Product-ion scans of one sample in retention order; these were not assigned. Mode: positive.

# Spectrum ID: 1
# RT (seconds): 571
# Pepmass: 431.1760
n & M/Z & norm. int. \\
1 & 81.064 & 4 \\
2 & 95.105 & 7 \\
3 & 111.045 & 5 \\
4 & 113.076 & 4 \\
5 & 114.091 & 4 \\
6 & 133.060 & 4 \\
7 & 171.139 & 5 \\
8 & 178.981 & 5 \\
9 & 179.000 & 5 \\
10 & 194.996 & 4 \\
11 & 200.133 & 4 \\
12 & 219.099 & 4 \\
13 & 267.094 & 4 \\
14 & 267.126 & 5 \\
15 & 335.200 & 4 \\
16 & 372.876 & 4 \\
17 & 404.146 & 6 \\
18 & 415.147 & 16 \\
19 & 416.154 & 6 \\
20 & 428.190 & 5 \\
21 & 429.313 & 6 \\
22 & 431.176 & 100 \\

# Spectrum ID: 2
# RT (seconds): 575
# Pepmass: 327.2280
n & M/Z & norm. int. \\
1 & 93.072 & 12 \\
2 & 95.087 & 18 \\
3 & 97.106 & 11 \\
4 & 98.983 & 9 \\
5 & 109.100 & 11 \\
6 & 128.111 & 10 \\
7 & 135.118 & 10 \\
8 & 138.133 & 12 \\
9 & 144.139 & 10 \\
10 & 151.035 & 9 \\
11 & 151.076 & 9 \\
12 & 187.181 & 10 \\
13 & 200.102 & 9 \\
14 & 225.119 & 9 \\
15 & 237.087 & 11 \\
16 & 256.263 & 19 \\
17 & 284.250 & 13 \\
18 & 284.291 & 13 \\
19 & 285.286 & 10 \\
20 & 312.064 & 9 \\
21 & 325.211 & 15 \\
22 & 327.225 & 100 \\

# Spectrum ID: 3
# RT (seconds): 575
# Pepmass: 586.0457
n & M/Z & norm. int. \\
1 & 125.082 & 12 \\
2 & 153.093 & 10 \\
3 & 190.904 & 10 \\
4 & 219.175 & 11 \\
5 & 227.988 & 11 \\
6 & 274.924 & 18 \\
7 & 314.235 & 10 \\
8 & 330.020 & 11 \\
9 & 330.992 & 10 \\
10 & 331.158 & 11 \\
11 & 331.953 & 10 \\
12 & 391.959 & 11 \\
13 & 393.966 & 30 \\
14 & 411.977 & 12 \\
15 & 413.981 & 13 \\
16 & 455.991 & 15 \\
17 & 475.984 & 29 \\
18 & 511.339 & 13 \\
19 & 558.013 & 100 \\
20 & 559.004 & 21 \\
21 & 560.011 & 13 \\
22 & 582.902 & 12 \\

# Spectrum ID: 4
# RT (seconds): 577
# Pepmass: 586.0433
n & M/Z & norm. int. \\
1 & 136.060 & 12 \\
2 & 245.949 & 12 \\
3 & 267.065 & 13 \\
4 & 267.933 & 12 \\
5 & 268.942 & 12 \\
6 & 278.187 & 14 \\
7 & 289.945 & 12 \\
8 & 301.134 & 13 \\
9 & 309.960 & 13 \\
10 & 315.155 & 13 \\
11 & 332.959 & 13 \\
12 & 337.201 & 14 \\
13 & 348.192 & 12 \\
14 & 369.181 & 14 \\
15 & 393.979 & 13 \\
16 & 455.979 & 20 \\
17 & 475.983 & 20 \\
18 & 504.204 & 13 \\
19 & 556.164 & 21 \\
20 & 558.016 & 100 \\
21 & 559.015 & 31 \\
22 & 586.045 & 55 \\

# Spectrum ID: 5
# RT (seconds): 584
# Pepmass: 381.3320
n & M/Z & norm. int. \\
1 & 98.986 & 14 \\
2 & 102.050 & 10 \\
3 & 107.085 & 18 \\
4 & 109.097 & 18 \\
5 & 111.079 & 13 \\
6 & 121.098 & 11 \\
7 & 135.117 & 23 \\
8 & 148.926 & 12 \\
9 & 179.029 & 13 \\
10 & 207.220 & 10 \\
11 & 219.114 & 10 \\
12 & 233.114 & 10 \\
13 & 275.244 & 19 \\
14 & 295.116 & 10 \\
15 & 297.124 & 10 \\
16 & 338.323 & 13 \\
17 & 343.140 & 10 \\
18 & 355.088 & 11 \\
19 & 366.258 & 11 \\
20 & 367.354 & 10 \\
21 & 379.360 & 11 \\
22 & 381.333 & 100 \\

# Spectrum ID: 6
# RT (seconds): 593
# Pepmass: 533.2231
n & M/Z & norm. int. \\
1 & 92.055 & 9 \\
2 & 113.093 & 7 \\
3 & 121.065 & 7 \\
4 & 123.114 & 8 \\
5 & 143.013 & 7 \\
6 & 149.024 & 7 \\
7 & 154.094 & 7 \\
8 & 177.048 & 7 \\
9 & 184.893 & 7 \\
10 & 219.173 & 7 \\
11 & 279.997 & 11 \\
12 & 308.818 & 7 \\
13 & 320.015 & 16 \\
14 & 337.039 & 100 \\
15 & 338.038 & 8 \\
16 & 339.033 & 14 \\
17 & 340.041 & 8 \\
18 & 381.772 & 7 \\
19 & 472.049 & 7 \\
20 & 517.240 & 8 \\
21 & 531.364 & 9 \\
22 & 533.220 & 31 \\

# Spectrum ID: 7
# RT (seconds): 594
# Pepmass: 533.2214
n & M/Z & norm. int. \\
1 & 87.056 & 8 \\
2 & 161.136 & 8 \\
3 & 174.012 & 8 \\
4 & 181.078 & 8 \\
5 & 209.981 & 8 \\
6 & 227.029 & 8 \\
7 & 248.980 & 8 \\
8 & 279.089 & 8 \\
9 & 279.995 & 8 \\
10 & 309.188 & 8 \\
11 & 318.804 & 12 \\
12 & 319.841 & 10 \\
13 & 320.015 & 17 \\
14 & 321.020 & 10 \\
15 & 322.016 & 17 \\
16 & 337.039 & 100 \\
17 & 338.045 & 43 \\
18 & 339.031 & 18 \\
19 & 489.192 & 9 \\
20 & 489.447 & 8 \\
21 & 489.904 & 9 \\
22 & 533.226 & 31 \\

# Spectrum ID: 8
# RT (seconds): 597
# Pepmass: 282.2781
n & M/Z & norm. int. \\
1 & 88.077 & 65 \\
2 & 93.070 & 86 \\
3 & 97.067 & 65 \\
4 & 107.087 & 48 \\
5 & 123.077 & 50 \\
6 & 135.114 & 75 \\
7 & 142.073 & 53 \\
8 & 143.086 & 82 \\
9 & 147.119 & 75 \\
10 & 169.112 & 100 \\
11 & 170.110 & 65 \\
12 & 171.082 & 50 \\
13 & 183.121 & 72 \\
14 & 197.124 & 48 \\
15 & 201.122 & 52 \\
16 & 204.096 & 54 \\
17 & 213.175 & 52 \\
18 & 215.140 & 57 \\
19 & 221.146 & 49 \\
20 & 242.169 & 76 \\
21 & 242.210 & 54 \\
22 & 247.235 & 64 \\

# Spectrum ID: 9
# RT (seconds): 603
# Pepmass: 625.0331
n & M/Z & norm. int. \\
1 & 245.936 & 1 \\
2 & 269.936 & 2 \\
3 & 287.947 & 1 \\
4 & 289.943 & 2 \\
5 & 291.938 & 1 \\
6 & 331.952 & 3 \\
7 & 351.959 & 2 \\
8 & 393.968 & 4 \\
9 & 395.965 & 1 \\
10 & 413.974 & 3 \\
11 & 415.971 & 2 \\
12 & 455.984 & 4 \\
13 & 457.983 & 2 \\
14 & 475.992 & 4 \\
15 & 477.988 & 6 \\
16 & 478.987 & 2 \\
17 & 540.004 & 15 \\
18 & 541.007 & 5 \\
19 & 558.015 & 6 \\
20 & 559.014 & 2 \\
21 & 622.028 & 100 \\
22 & 623.030 & 35 \\

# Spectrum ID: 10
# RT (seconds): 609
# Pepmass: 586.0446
n & M/Z & norm. int. \\
1 & 99.999 & 14 \\
2 & 136.058 & 11 \\
3 & 150.978 & 12 \\
4 & 167.084 & 12 \\
5 & 188.932 & 11 \\
6 & 207.976 & 11 \\
7 & 251.167 & 11 \\
8 & 272.993 & 11 \\
9 & 274.009 & 11 \\
10 & 290.929 & 11 \\
11 & 313.267 & 12 \\
12 & 330.295 & 12 \\
13 & 342.202 & 11 \\
14 & 351.952 & 17 \\
15 & 393.966 & 13 \\
16 & 412.251 & 11 \\
17 & 455.975 & 18 \\
18 & 476.005 & 30 \\
19 & 528.042 & 12 \\
20 & 558.016 & 100 \\
21 & 559.020 & 27 \\
22 & 586.044 & 49 \\

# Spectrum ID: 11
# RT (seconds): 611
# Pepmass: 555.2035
n & M/Z & norm. int. \\
1 & 89.061 & 11 \\
2 & 133.097 & 12 \\
3 & 155.945 & 9 \\
4 & 167.151 & 11 \\
5 & 190.899 & 10 \\
6 & 201.046 & 10 \\
7 & 220.169 & 9 \\
8 & 228.099 & 9 \\
9 & 229.153 & 16 \\
10 & 283.169 & 9 \\
11 & 286.140 & 9 \\
12 & 289.097 & 9 \\
13 & 327.242 & 14 \\
14 & 338.232 & 10 \\
15 & 417.381 & 9 \\
16 & 420.171 & 9 \\
17 & 439.914 & 9 \\
18 & 469.401 & 10 \\
19 & 499.365 & 9 \\
20 & 528.191 & 10 \\
21 & 553.542 & 11 \\
22 & 555.202 & 100 \\

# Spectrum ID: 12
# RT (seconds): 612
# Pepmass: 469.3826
n & M/Z & norm. int. \\
1 & 96.092 & 10 \\
2 & 101.069 & 7 \\
3 & 116.035 & 8 \\
4 & 132.101 & 7 \\
5 & 153.126 & 7 \\
6 & 161.100 & 7 \\
7 & 190.904 & 9 \\
8 & 212.243 & 7 \\
9 & 224.151 & 6 \\
10 & 248.209 & 8 \\
11 & 261.166 & 6 \\
12 & 270.333 & 6 \\
13 & 272.058 & 7 \\
14 & 301.140 & 7 \\
15 & 304.110 & 6 \\
16 & 311.121 & 7 \\
17 & 325.052 & 8 \\
18 & 329.169 & 7 \\
19 & 403.077 & 6 \\
20 & 466.552 & 7 \\
21 & 467.014 & 6 \\
22 & 469.385 & 100 \\

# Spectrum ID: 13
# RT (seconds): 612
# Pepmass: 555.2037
n & M/Z & norm. int. \\
1 & 133.076 & 8 \\
2 & 133.095 & 9 \\
3 & 134.108 & 7 \\
4 & 146.913 & 10 \\
5 & 176.961 & 7 \\
6 & 190.907 & 7 \\
7 & 195.131 & 8 \\
8 & 218.074 & 7 \\
9 & 218.110 & 6 \\
10 & 247.198 & 7 \\
11 & 254.141 & 7 \\
12 & 273.138 & 7 \\
13 & 285.131 & 7 \\
14 & 291.987 & 8 \\
15 & 296.980 & 7 \\
16 & 313.175 & 7 \\
17 & 339.175 & 7 \\
18 & 346.766 & 7 \\
19 & 401.076 & 7 \\
20 & 416.188 & 8 \\
21 & 553.360 & 11 \\
22 & 555.203 & 100 \\

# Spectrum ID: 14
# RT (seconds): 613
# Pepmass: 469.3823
n & M/Z & norm. int. \\
1 & 97.069 & 9 \\
2 & 151.018 & 9 \\
3 & 183.146 & 8 \\
4 & 203.142 & 9 \\
5 & 210.039 & 8 \\
6 & 239.072 & 8 \\
7 & 259.086 & 9 \\
8 & 299.067 & 8 \\
9 & 317.078 & 11 \\
10 & 328.206 & 8 \\
11 & 329.191 & 8 \\
12 & 337.136 & 8 \\
13 & 339.311 & 8 \\
14 & 347.132 & 10 \\
15 & 364.191 & 11 \\
16 & 367.728 & 8 \\
17 & 375.271 & 8 \\
18 & 411.236 & 8 \\
19 & 426.375 & 9 \\
20 & 433.940 & 9 \\
21 & 451.277 & 8 \\
22 & 469.386 & 100 \\

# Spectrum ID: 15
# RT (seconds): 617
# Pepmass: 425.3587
n & M/Z & norm. int. \\
1 & 111.115 & 9 \\
2 & 116.070 & 9 \\
3 & 123.114 & 9 \\
4 & 130.087 & 9 \\
5 & 133.049 & 9 \\
6 & 135.118 & 10 \\
7 & 139.107 & 11 \\
8 & 160.992 & 10 \\
9 & 185.115 & 11 \\
10 & 195.063 & 9 \\
11 & 206.080 & 10 \\
12 & 214.255 & 9 \\
13 & 221.158 & 10 \\
14 & 221.236 & 9 \\
15 & 241.065 & 9 \\
16 & 247.061 & 9 \\
17 & 257.064 & 11 \\
18 & 270.186 & 11 \\
19 & 303.258 & 12 \\
20 & 377.257 & 13 \\
21 & 410.413 & 17 \\
22 & 425.356 & 100 \\

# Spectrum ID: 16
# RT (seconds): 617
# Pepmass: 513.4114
n & M/Z & norm. int. \\
1 & 130.046 & 6 \\
2 & 142.077 & 8 \\
3 & 163.146 & 6 \\
4 & 167.056 & 8 \\
5 & 181.094 & 7 \\
6 & 183.943 & 8 \\
7 & 190.901 & 8 \\
8 & 209.075 & 7 \\
9 & 228.241 & 7 \\
10 & 229.073 & 7 \\
11 & 231.789 & 7 \\
12 & 251.174 & 6 \\
13 & 283.253 & 10 \\
14 & 284.264 & 6 \\
15 & 285.898 & 6 \\
16 & 316.799 & 7 \\
17 & 328.225 & 7 \\
18 & 332.002 & 9 \\
19 & 335.339 & 7 \\
20 & 337.030 & 7 \\
21 & 357.268 & 7 \\
22 & 513.411 & 100 \\

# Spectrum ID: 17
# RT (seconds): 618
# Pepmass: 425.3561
n & M/Z & norm. int. \\
1 & 97.102 & 10 \\
2 & 109.102 & 20 \\
3 & 124.089 & 11 \\
4 & 125.127 & 9 \\
5 & 127.150 & 11 \\
6 & 145.078 & 10 \\
7 & 155.063 & 10 \\
8 & 159.008 & 9 \\
9 & 167.040 & 9 \\
10 & 169.133 & 11 \\
11 & 179.187 & 9 \\
12 & 200.993 & 9 \\
13 & 207.111 & 10 \\
14 & 236.125 & 9 \\
15 & 267.104 & 11 \\
16 & 284.140 & 11 \\
17 & 293.231 & 8 \\
18 & 294.277 & 9 \\
19 & 323.253 & 9 \\
20 & 423.252 & 10 \\
21 & 423.306 & 10 \\
22 & 425.360 & 100 \\

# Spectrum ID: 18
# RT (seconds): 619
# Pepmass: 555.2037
n & M/Z & norm. int. \\
1 & 87.047 & 7 \\
2 & 118.089 & 6 \\
3 & 134.101 & 6 \\
4 & 139.075 & 6 \\
5 & 187.095 & 6 \\
6 & 199.106 & 6 \\
7 & 230.073 & 7 \\
8 & 242.118 & 6 \\
9 & 257.109 & 7 \\
10 & 274.908 & 8 \\
11 & 296.145 & 7 \\
12 & 303.237 & 11 \\
13 & 313.177 & 22 \\
14 & 326.193 & 6 \\
15 & 328.216 & 7 \\
16 & 367.164 & 7 \\
17 & 381.280 & 6 \\
18 & 391.225 & 6 \\
19 & 415.280 & 6 \\
20 & 553.365 & 11 \\
21 & 553.399 & 8 \\
22 & 555.201 & 100 \\

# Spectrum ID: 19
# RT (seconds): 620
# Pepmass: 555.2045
n & M/Z & norm. int. \\
1 & 132.104 & 6 \\
2 & 146.908 & 6 \\
3 & 184.116 & 6 \\
4 & 261.006 & 6 \\
5 & 263.197 & 6 \\
6 & 287.143 & 6 \\
7 & 313.180 & 27 \\
8 & 314.181 & 9 \\
9 & 326.206 & 7 \\
10 & 328.222 & 6 \\
11 & 344.239 & 6 \\
12 & 363.149 & 6 \\
13 & 387.168 & 7 \\
14 & 389.099 & 7 \\
15 & 389.356 & 7 \\
16 & 411.106 & 7 \\
17 & 434.976 & 6 \\
18 & 488.177 & 6 \\
19 & 552.267 & 6 \\
20 & 553.248 & 9 \\
21 & 553.385 & 15 \\
22 & 555.204 & 100 \\

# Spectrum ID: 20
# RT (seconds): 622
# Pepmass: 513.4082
n & M/Z & norm. int. \\
1 & 84.046 & 13 \\
2 & 131.011 & 9 \\
3 & 148.115 & 10 \\
4 & 153.040 & 12 \\
5 & 159.071 & 9 \\
6 & 168.036 & 9 \\
7 & 185.137 & 9 \\
8 & 220.137 & 11 \\
9 & 230.132 & 10 \\
10 & 231.151 & 11 \\
11 & 239.995 & 12 \\
12 & 257.106 & 9 \\
13 & 268.125 & 9 \\
14 & 335.161 & 9 \\
15 & 351.272 & 11 \\
16 & 360.355 & 9 \\
17 & 363.786 & 14 \\
18 & 365.160 & 9 \\
19 & 382.239 & 11 \\
20 & 470.332 & 9 \\
21 & 511.366 & 12 \\
22 & 513.411 & 100 \\

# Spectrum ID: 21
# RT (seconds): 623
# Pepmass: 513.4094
n & M/Z & norm. int. \\
1 & 135.116 & 8 \\
2 & 140.944 & 8 \\
3 & 180.068 & 7 \\
4 & 181.942 & 7 \\
5 & 212.017 & 7 \\
6 & 233.131 & 7 \\
7 & 233.186 & 7 \\
8 & 255.114 & 8 \\
9 & 258.277 & 7 \\
10 & 269.213 & 6 \\
11 & 272.941 & 7 \\
12 & 286.854 & 7 \\
13 & 318.832 & 11 \\
14 & 323.181 & 7 \\
15 & 325.235 & 7 \\
16 & 373.333 & 8 \\
17 & 444.810 & 7 \\
18 & 456.163 & 7 \\
19 & 461.763 & 6 \\
20 & 473.458 & 7 \\
21 & 511.422 & 10 \\
22 & 513.410 & 100 \\

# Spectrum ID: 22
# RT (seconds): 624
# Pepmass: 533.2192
n & M/Z & norm. int. \\
1 & 121.058 & 11 \\
2 & 197.078 & 11 \\
3 & 208.986 & 9 \\
4 & 223.093 & 8 \\
5 & 246.998 & 8 \\
6 & 279.994 & 21 \\
7 & 283.025 & 11 \\
8 & 307.078 & 8 \\
9 & 318.792 & 11 \\
10 & 320.012 & 25 \\
11 & 321.006 & 13 \\
12 & 321.032 & 9 \\
13 & 337.040 & 100 \\
14 & 338.043 & 15 \\
15 & 349.180 & 9 \\
16 & 369.147 & 10 \\
17 & 392.280 & 11 \\
18 & 402.196 & 9 \\
19 & 426.799 & 9 \\
20 & 531.380 & 14 \\
21 & 531.431 & 10 \\
22 & 533.222 & 36 \\

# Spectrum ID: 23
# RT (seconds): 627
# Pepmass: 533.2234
n & M/Z & norm. int. \\
1 & 141.015 & 6 \\
2 & 166.973 & 6 \\
3 & 211.094 & 6 \\
4 & 251.187 & 6 \\
5 & 256.023 & 7 \\
6 & 263.117 & 6 \\
7 & 279.995 & 9 \\
8 & 281.990 & 6 \\
9 & 290.796 & 6 \\
10 & 294.011 & 6 \\
11 & 318.774 & 6 \\
12 & 320.016 & 35 \\
13 & 321.014 & 9 \\
14 & 322.018 & 8 \\
15 & 336.795 & 10 \\
16 & 337.039 & 100 \\
17 & 338.045 & 18 \\
18 & 339.038 & 7 \\
19 & 408.792 & 7 \\
20 & 460.170 & 9 \\
21 & 531.379 & 7 \\
22 & 533.226 & 22 \\

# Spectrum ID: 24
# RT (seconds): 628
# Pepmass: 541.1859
n & M/Z & norm. int. \\
1 & 49.000 & 10 \\
2 & 102.093 & 7 \\
3 & 133.088 & 9 \\
4 & 175.010 & 8 \\
5 & 201.074 & 7 \\
6 & 212.098 & 7 \\
7 & 227.080 & 7 \\
8 & 233.129 & 9 \\
9 & 256.259 & 6 \\
10 & 257.260 & 7 \\
11 & 267.108 & 7 \\
12 & 282.284 & 7 \\
13 & 284.811 & 7 \\
14 & 285.170 & 8 \\
15 & 312.300 & 8 \\
16 & 337.078 & 7 \\
17 & 405.159 & 7 \\
18 & 413.168 & 9 \\
19 & 495.270 & 10 \\
20 & 513.176 & 7 \\
21 & 522.467 & 7 \\
22 & 541.188 & 100 \\

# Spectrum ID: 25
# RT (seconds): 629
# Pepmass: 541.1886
n & M/Z & norm. int. \\
1 & 130.167 & 6 \\
2 & 136.971 & 6 \\
3 & 230.104 & 6 \\
4 & 247.202 & 6 \\
5 & 256.248 & 6 \\
6 & 263.168 & 9 \\
7 & 267.098 & 6 \\
8 & 277.167 & 7 \\
9 & 290.821 & 8 \\
10 & 303.096 & 7 \\
11 & 305.123 & 7 \\
12 & 309.161 & 7 \\
13 & 311.297 & 9 \\
14 & 331.300 & 7 \\
15 & 334.139 & 7 \\
16 & 335.132 & 7 \\
17 & 351.254 & 8 \\
18 & 373.223 & 6 \\
19 & 407.407 & 7 \\
20 & 489.817 & 7 \\
21 & 539.412 & 7 \\
22 & 541.187 & 100 \\

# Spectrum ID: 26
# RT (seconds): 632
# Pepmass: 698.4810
n & M/Z & norm. int. \\
1 & 117.087 & 17 \\
2 & 175.136 & 12 \\
3 & 181.949 & 12 \\
4 & 190.905 & 30 \\
5 & 191.006 & 13 \\
6 & 215.032 & 12 \\
7 & 231.191 & 12 \\
8 & 313.112 & 12 \\
9 & 322.249 & 14 \\
10 & 325.318 & 12 \\
11 & 330.238 & 15 \\
12 & 348.234 & 12 \\
13 & 368.213 & 11 \\
14 & 373.161 & 12 \\
15 & 388.263 & 12 \\
16 & 449.249 & 11 \\
17 & 462.109 & 12 \\
18 & 473.161 & 12 \\
19 & 528.427 & 12 \\
20 & 543.386 & 13 \\
21 & 696.335 & 12 \\
22 & 698.484 & 100 \\

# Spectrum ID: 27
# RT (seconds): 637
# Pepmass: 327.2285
n & M/Z & norm. int. \\
1 & 98.983 & 6 \\
2 & 118.968 & 8 \\
3 & 133.102 & 7 \\
4 & 155.085 & 7 \\
5 & 164.155 & 8 \\
6 & 190.915 & 7 \\
7 & 192.875 & 9 \\
8 & 193.872 & 7 \\
9 & 217.882 & 11 \\
10 & 218.881 & 10 \\
11 & 220.868 & 7 \\
12 & 221.875 & 6 \\
13 & 233.896 & 7 \\
14 & 256.258 & 9 \\
15 & 257.163 & 8 \\
16 & 260.887 & 6 \\
17 & 263.046 & 6 \\
18 & 264.004 & 6 \\
19 & 271.168 & 7 \\
20 & 286.225 & 8 \\
21 & 325.210 & 19 \\
22 & 327.228 & 100 \\

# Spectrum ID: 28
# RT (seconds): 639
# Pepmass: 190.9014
n & M/Z & norm. int. \\
1 & 91.055 & 65 \\
2 & 92.051 & 10 \\
3 & 103.050 & 11 \\
4 & 105.068 & 29 \\
5 & 106.915 & 11 \\
6 & 119.049 & 100 \\
7 & 120.055 & 11 \\
8 & 121.063 & 9 \\
9 & 127.996 & 10 \\
10 & 131.078 & 11 \\
11 & 133.056 & 9 \\
12 & 139.983 & 8 \\
13 & 147.074 & 10 \\
14 & 148.085 & 5 \\
15 & 149.106 & 10 \\
16 & 172.082 & 10 \\
17 & 176.045 & 6 \\

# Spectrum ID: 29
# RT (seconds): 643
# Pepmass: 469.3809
n & M/Z & norm. int. \\
1 & 115.076 & 7 \\
2 & 132.101 & 6 \\
3 & 185.014 & 6 \\
4 & 187.012 & 6 \\
5 & 202.051 & 5 \\
6 & 210.054 & 5 \\
7 & 245.134 & 5 \\
8 & 249.112 & 5 \\
9 & 254.059 & 5 \\
10 & 287.176 & 12 \\
11 & 288.177 & 8 \\
12 & 301.155 & 5 \\
13 & 301.209 & 7 \\
14 & 303.162 & 5 \\
15 & 333.054 & 5 \\
16 & 347.278 & 5 \\
17 & 353.144 & 6 \\
18 & 387.175 & 7 \\
19 & 417.191 & 5 \\
20 & 467.303 & 6 \\
21 & 467.405 & 6 \\
22 & 469.380 & 100 \\

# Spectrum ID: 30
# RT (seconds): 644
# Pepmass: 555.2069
n & M/Z & norm. int. \\
1 & 89.057 & 6 \\
2 & 159.081 & 6 \\
3 & 178.993 & 7 \\
4 & 188.910 & 7 \\
5 & 190.899 & 6 \\
6 & 199.101 & 6 \\
7 & 218.075 & 6 \\
8 & 224.134 & 6 \\
9 & 252.206 & 7 \\
10 & 263.133 & 7 \\
11 & 276.195 & 6 \\
12 & 277.207 & 6 \\
13 & 284.284 & 6 \\
14 & 305.030 & 7 \\
15 & 311.297 & 6 \\
16 & 328.232 & 6 \\
17 & 345.166 & 6 \\
18 & 359.036 & 6 \\
19 & 387.222 & 6 \\
20 & 412.119 & 6 \\
21 & 527.170 & 8 \\
22 & 555.204 & 100 \\

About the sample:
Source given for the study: environmental samples
Instrument: maXis
Preparation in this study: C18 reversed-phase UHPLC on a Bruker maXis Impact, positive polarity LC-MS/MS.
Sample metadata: material: bacterial isolate; setting: cave
Study: Cave Bacteria Metabolic Profiling
